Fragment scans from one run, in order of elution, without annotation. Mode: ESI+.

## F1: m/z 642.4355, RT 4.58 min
642.4433 16
625.4081 32
625.3193 100
624.3096 4
582.2756 5
569.2561 15
568.2596 6
513.1946 14
512.1929 10
505.3508 15
487.3360 5
467.3749 5
385.2945 9
369.2294 5

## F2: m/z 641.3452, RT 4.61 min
641.3445 17
624.3176 100
623.3196 8
568.2543 14
567.2557 5
512.1928 17
511.1931 11
510.1892 3
456.1298 3
455.1285 4
337.1773 2
336.1814 2
224.0548 2
223.0537 2

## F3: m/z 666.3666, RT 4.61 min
666.3649 100
621.3085 94
565.2482 8
509.1811 13
453.1202 3
433.1561 3
335.1755 2
279.1139 2
271.2047 1
223.0503 2

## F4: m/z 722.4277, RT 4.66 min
722.4256 100
621.3082 58
565.2511 3
565.2341 2
509.1842 4
453.1293 2
433.1586 1
335.1817 1
271.2034 2
241.1908 1
102.1297 17
101.1095 2
100.1152 1

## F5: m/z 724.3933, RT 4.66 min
707.2354 5
683.2725 7
683.2334 100
683.1850 3
667.1863 3
623.3201 21
623.2927 4
622.3111 18
621.3039 9
565.2679 4
565.2579 7
511.1970 5
104.0722 3
102.1301 12

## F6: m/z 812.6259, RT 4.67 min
812.6171 100
777.5892 45
759.5793 18
661.5190 18
661.4896 13
653.4726 12
622.3214 6
589.4928 11
521.3521 16
503.3354 7
483.3704 19
405.2700 8
397.2234 20
192.1389 19

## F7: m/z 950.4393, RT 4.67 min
950.4514 49
643.3083 4
638.3334 30
638.3074 6
621.3755 1
621.3073 100
565.2496 17
509.1902 4
313.1536 5

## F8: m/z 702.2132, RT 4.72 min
702.2125 100
667.1765 12
644.2906 8
643.2894 5
445.1199 36
429.0903 37
371.1021 48
355.0705 54
341.0183 24
297.0847 8
281.0518 19
266.9986 12
223.0638 11
207.0331 4

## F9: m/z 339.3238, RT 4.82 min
339.3233 100
297.2000 20
280.0969 15
279.1391 13
279.0833 18
279.0532 17
267.2681 19
256.1630 11
234.1926 10
219.0176 17
158.9980 40
114.9600 12
98.9780 40
83.0889 19

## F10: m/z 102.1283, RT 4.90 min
102.1297 100
74.0995 6
72.0848 1
60.0843 18
60.0481 75
58.0680 7

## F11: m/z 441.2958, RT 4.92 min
441.2950 100
214.9711 3

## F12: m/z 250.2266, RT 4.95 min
250.2280 100
215.1225 1
209.0754 2
208.1821 49
193.1708 2
167.1519 6
166.1314 31
124.0884 33
123.0823 5
121.0922 1
107.0629 1
84.0822 2
83.0584 1
59.0679 3

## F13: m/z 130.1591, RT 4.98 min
130.1603 100
88.1143 21
86.0975 1
74.0970 10
57.0749 1

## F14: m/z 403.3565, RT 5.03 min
386.3589 31
280.9221 35
223.1047 8
137.0596 100
129.0269 49
111.0472 5

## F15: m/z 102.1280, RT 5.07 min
102.1295 100
74.0973 6
72.0823 1
60.0846 15
60.0482 88
58.0694 10
57.0725 1

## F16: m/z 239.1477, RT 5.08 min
239.1505 57
170.0823 12
163.0724 100
105.0310 76

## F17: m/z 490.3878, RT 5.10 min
490.3899 100
165.0953 10
100.1134 56

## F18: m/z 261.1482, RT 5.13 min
220.0560 14
201.0675 5
198.0757 9
177.0478 17
160.0415 42
159.9946 24
159.0351 50
141.0111 49
140.0110 11
138.9134 8
99.9749 11
98.9765 100
71.9509 5

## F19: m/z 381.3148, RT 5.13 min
320.9795 24
298.2206 100
294.1798 15
269.1847 22
260.9607 43
258.9446 22
253.1687 14
225.1572 13
211.1463 26
194.1140 19
172.9444 43
133.1005 15
131.0822 20
69.0488 15

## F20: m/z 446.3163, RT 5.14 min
446.3113 100
429.3683 24
429.3361 10
428.3730 29
363.1694 13
282.0097 4
281.0577 12
221.1314 10
165.0925 38

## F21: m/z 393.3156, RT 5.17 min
393.3151 100
333.0050 3
281.1725 13
253.1558 8
195.1084 7
169.0348 20
167.0346 30
151.0281 46
150.0274 89
149.0229 65
128.9508 11
114.1458 5
59.0635 4
57.0722 5

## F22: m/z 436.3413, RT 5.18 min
436.3384 100
391.2853 30
376.0482 3
279.1609 6
261.1490 8
167.0360 13
149.0225 37
57.0771 3

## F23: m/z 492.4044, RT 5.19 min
475.2980 100
475.2090 44
447.3411 3
432.2274 6
419.2286 45
411.1040 6
397.0902 3
363.1689 99
307.1103 40
251.0470 26
102.1283 63
101.1106 15
84.0840 6
59.0647 3

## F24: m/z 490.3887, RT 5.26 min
449.3472 30
445.3501 10
431.3498 29
429.3676 29
417.2458 48
407.2320 10
165.0902 18
100.1106 100
84.0835 13
59.0648 61

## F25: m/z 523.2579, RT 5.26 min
523.2617 100
314.9552 11
253.1198 12
215.0907 18
159.0806 32
159.0181 14
144.0540 4
141.0771 3
131.0858 5
131.0518 4
107.0555 8

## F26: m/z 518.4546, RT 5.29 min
518.4598 100
435.2471 5
431.3463 20
167.0705 1
88.1132 28

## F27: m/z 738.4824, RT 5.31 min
738.4835 100
549.4841 27
465.2984 4
118.1254 4
88.1137 7

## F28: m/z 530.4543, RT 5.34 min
530.4529 75
431.3576 100
100.1155 4
57.0728 5

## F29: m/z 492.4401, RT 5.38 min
492.4463 100
475.2998 16
475.2744 4
429.3682 58
419.2367 2
363.1703 11
307.1124 14
191.1143 3
177.0921 1
165.0935 11
102.1314 4
57.0781 1

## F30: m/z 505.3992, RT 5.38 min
447.3904 43
59.0640 100

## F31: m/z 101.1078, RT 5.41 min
101.1086 100
60.0522 14
59.0633 35
56.0625 11
55.0583 9

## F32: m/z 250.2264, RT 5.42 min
250.2289 100
208.1834 86
166.1331 76
124.0857 37
123.0744 8

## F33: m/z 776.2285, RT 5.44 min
776.2298 100
741.1960 12
725.1709 3
519.1403 6
503.1046 14
445.1192 23
429.0911 20
371.1005 30
355.0698 35
341.0154 10
297.0828 8
281.0482 14
267.0013 7
223.0633 6

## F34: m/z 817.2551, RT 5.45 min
817.2490 100
799.5756 1
219.1745 6
179.1102 3
59.0642 10

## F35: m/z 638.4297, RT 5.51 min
638.4326 100
621.3654 1
621.3117 65
565.2443 15
509.1844 13
453.1276 4
335.1804 3
279.1166 2
271.2023 2
243.1674 1
223.0529 3
88.1141 19

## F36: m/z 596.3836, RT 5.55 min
596.3874 100
551.3278 85
495.2678 44
439.2021 36
439.1851 8
383.1545 4
383.1362 15
327.0802 5

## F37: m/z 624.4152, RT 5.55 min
624.4218 100
607.4365 18
589.4841 20
589.4670 8
455.3494 9
367.2578 8
351.2099 12
337.2779 8
74.1002 12

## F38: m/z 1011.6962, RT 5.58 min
1011.6997 100
1003.1809 18
951.6050 3
907.4504 6
845.4730 5
809.4794 1
807.5189 4
793.2880 2
793.2562 4
689.2783 5
309.2710 5
283.2617 7

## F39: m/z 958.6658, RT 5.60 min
958.6685 100
950.1602 9
950.1328 4
941.6318 2
940.5190 1
899.5141 5
873.4775 1
807.5085 7
806.5288 2
806.4978 2
551.3295 1
335.2888 1
309.2767 13
219.1742 1

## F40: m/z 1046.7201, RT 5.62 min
1038.2073 48
1038.1743 5
806.5230 36
806.4922 44
309.2800 100

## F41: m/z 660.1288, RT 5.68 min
660.1324 24
654.4590 8
654.1382 2
654.1182 10
608.4624 3
310.2793 6
309.2774 100
265.2621 4
247.2379 2
239.1505 1
177.1113 5
149.1310 2
133.0873 8
89.0604 4

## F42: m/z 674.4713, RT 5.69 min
674.4666 100
668.7905 49
656.5090 17
586.4014 8
371.2162 6
361.2631 2
328.9565 2
309.2794 75
309.1834 2
221.1388 3
89.0623 2

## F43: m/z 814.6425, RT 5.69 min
761.5955 6
756.5499 100
745.5949 22
637.4728 7
575.5040 10
523.3577 6
507.3661 24
483.3691 31
469.3730 5
467.3758 5
430.4060 14
385.3448 6
227.1254 9
184.0719 14

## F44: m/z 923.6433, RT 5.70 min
923.6445 100
915.1561 1
915.1296 12
887.5682 1
725.5720 1
725.5590 1
722.5508 2
569.4041 1
469.3500 1
415.2677 1
375.2010 1
309.2781 14
283.2645 8
133.0893 1

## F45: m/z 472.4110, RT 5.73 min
472.4181 41
455.4116 28
455.3900 45
455.3633 12
414.2572 5
413.2538 4
249.1833 6
219.2053 10
205.1997 7
203.1397 2
163.1485 3
123.1183 4
88.1140 100
88.0766 5

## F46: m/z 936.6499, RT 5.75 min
936.6494 100
928.6405 1
928.1361 10
919.6111 1
883.6896 1
876.4672 1
771.5333 1
683.4808 1
639.4409 1
419.2143 1
309.2771 21
283.2668 1
177.1116 1
133.0849 1

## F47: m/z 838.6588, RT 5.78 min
803.5916 41
787.6021 67
778.5042 80
726.5607 39
663.4914 74
653.5531 61
578.5233 78
525.3537 44
505.3568 97
493.3853 100
491.3690 64
421.2555 44
293.2097 41
159.1225 42

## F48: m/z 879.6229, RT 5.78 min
879.6255 100
871.1111 10
862.5632 3
371.2314 2
309.2813 14
283.2699 14
133.0852 1
59.0613 1

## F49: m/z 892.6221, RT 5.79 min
892.6284 100
884.1098 11
884.0834 1
740.5458 1
615.5334 4
309.2775 24
283.1768 1
133.0900 1

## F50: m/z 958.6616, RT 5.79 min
958.6741 100
950.1481 9
941.6481 1
923.6951 2
896.4658 2
870.6486 1
804.5740 1
784.5828 1
375.1959 1
353.3055 1
309.2781 24
239.1429 1
177.1142 1
133.0858 2

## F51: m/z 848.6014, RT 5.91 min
848.5891 100
813.5837 9
813.4826 8
788.4772 9
754.5259 8
732.5646 6
592.2298 6
577.5323 6
575.4988 19
551.5067 10
549.4992 7
535.4063 6
478.3289 8
309.2783 30

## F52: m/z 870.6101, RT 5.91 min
870.6113 100
862.0927 20
821.4544 2
695.4698 2
679.4982 2
575.5024 1
573.4804 1
478.3161 1
419.2258 4
309.2781 25

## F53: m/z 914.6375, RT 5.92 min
914.6433 100
868.7281 5
309.2778 18

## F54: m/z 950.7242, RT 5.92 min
950.7205 100
915.6785 9
897.6700 8
863.6812 8
811.6055 8
797.5898 6
781.5740 5
605.4763 16
603.4348 7
589.4955 4
587.4659 7
467.3751 5
293.2112 5
275.1922 4

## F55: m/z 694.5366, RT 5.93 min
694.5359 25
677.3979 5
659.3640 2
651.4401 2
583.2399 7
579.5322 100
421.2287 3
407.2570 1
330.9356 2
327.2890 1
184.0678 2
74.1000 1

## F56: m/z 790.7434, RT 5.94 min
773.5890 1
732.6099 1
732.5504 100
649.5319 4
605.5396 17
604.5390 3
603.5408 4
404.3892 8
369.3523 19
184.0734 12

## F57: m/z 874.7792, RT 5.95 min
874.7795 100
856.6646 6
830.5704 4
830.5250 3
814.5301 8
787.4587 5
786.5322 3
754.5202 7
732.5533 13
603.5454 10
601.5190 32
577.5102 18
575.4986 29
575.3711 4

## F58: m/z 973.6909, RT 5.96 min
956.7529 100

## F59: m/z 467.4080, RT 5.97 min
467.4072 100
467.3528 14
467.3380 13
467.3284 6
467.1891 6
467.1738 3

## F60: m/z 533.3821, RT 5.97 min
533.3855 100
515.3640 7
253.1456 5
235.1341 10
207.1371 22
193.1138 2
171.1396 4
157.0995 4
155.0738 13
147.1223 3
139.0732 2
137.0600 2
113.0641 6
109.1004 2

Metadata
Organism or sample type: Homo sapiens
Time: 7 days
Material: white adipose tissue
Method: positive ion mode
Dose: 1 uM
Title: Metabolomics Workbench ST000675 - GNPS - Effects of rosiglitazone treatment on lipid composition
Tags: Metabolomics Workbench, ST000675, MS analysis
